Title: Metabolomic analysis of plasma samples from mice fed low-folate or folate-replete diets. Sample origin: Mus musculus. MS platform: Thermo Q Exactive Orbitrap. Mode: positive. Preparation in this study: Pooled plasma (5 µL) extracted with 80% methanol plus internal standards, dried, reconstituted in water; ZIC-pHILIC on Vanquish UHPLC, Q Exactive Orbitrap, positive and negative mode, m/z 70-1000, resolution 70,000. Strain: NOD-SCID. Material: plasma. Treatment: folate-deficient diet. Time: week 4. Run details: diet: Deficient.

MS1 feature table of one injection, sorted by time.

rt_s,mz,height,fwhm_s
150,224.041,4.0e5,25
150,176.071,2.3e5,27
150,237.196,1.9e5,75
150,222.053,1.9e5,11
150,218.110,1.2e5,11
150,173.137,1.1e5,12
151,169.097,7.2e5,13
151,745.592,1.7e5,9
151,815.693,1.6e5,25
151,838.559,1.3e5,5
151,192.131,1.1e5,9
151,199.169,1.1e5,12
151,758.019,1.0e5,9
152,212.084,3.1e5,18
152,122.060,2.8e5,12
152,758.510,2.0e5,22
152,423.183,1.3e5,12
152,837.547,1.3e5,15
152,114.066,1.2e5,7
152,876.797,1.0e5,7
153,118.086,8.5e5,32
153,84.508,7.2e5,13
153,202.053,3.1e5,12
153,302.206,3.0e5,14
153,88.021,2.3e5,32
153,213.113,1.6e5,7
153,911.477,1.3e5,24
153,742.574,1.3e5,12
153,152.071,1.3e5,16
153,127.050,1.3e5,13
153,212.179,1.1e5,7
153,123.964,9.7e4,9
153,208.108,9.7e4,9
155,87.622,1.3e5,27
155,799.602,1.2e5,14
155,169.086,9.8e4,18
156,156.999,3.2e5,9
157,90.066,5.2e5,28
157,305.303,3.9e5,38
157,84.620,3.6e5,50
157,889.576,1.1e5,15
158,168.123,9.5e5,16
158,89.729,2.7e5,13
158,599.503,1.5e5,13
158,716.435,1.3e5,9
158,863.633,1.2e5,7
158,185.092,1.1e5,14
159,251.037,2.8e5,11
159,85.064,2.0e5,26
159,124.076,1.3e5,9
159,758.476,1.2e5,12
160,91.054,4.2e5,6
160,103.087,3.9e5,9
160,204.187,2.7e5,6
160,110.071,2.6e5,12
160,153.113,2.5e5,6
160,136.087,1.7e5,20
160,125.107,1.6e5,51
160,128.082,1.5e5,16
160,99.055,1.5e5,33
160,821.587,1.5e5,26
160,183.113,1.3e5,16
160,193.159,1.3e5,13
160,98.984,1.1e5,9
160,112.076,9.4e4,11
162,478.328,2.0e5,8
162,87.286,2.0e5,9
162,97.076,1.7e5,34
162,180.175,1.5e5,13
162,280.137,1.4e5,15
162,747.607,1.2e5,17
162,92.844,1.2e5,11
162,585.270,1.0e5,7
163,132.102,6.6e5,14
163,76.039,5.2e5,28
163,828.549,2.6e5,83
163,384.221,1.9e5,62
163,856.579,1.8e5,51
163,171.138,1.8e5,65
163,116.016,1.7e5,14
163,186.076,1.6e5,20
163,900.798,1.5e5,35
163,92.082,1.5e5,17
163,203.178,1.5e5,8
163,136.062,1.4e5,11
163,199.181,1.3e5,11
163,223.169,1.3e5,18
163,141.091,1.3e5,25
163,314.180,1.2e5,6
163,86.096,1.2e5,16
163,136.100,1.1e5,12
163,119.086,1.0e5,11
163,969.655,9.4e4,9
163,81.070,7.8e4,13
164,202.168,5.0e5,19
164,353.207,1.5e5,12
164,284.331,1.5e5,26
164,740.521,1.5e5,22
164,769.555,1.4e5,26
164,139.087,1.2e5,19
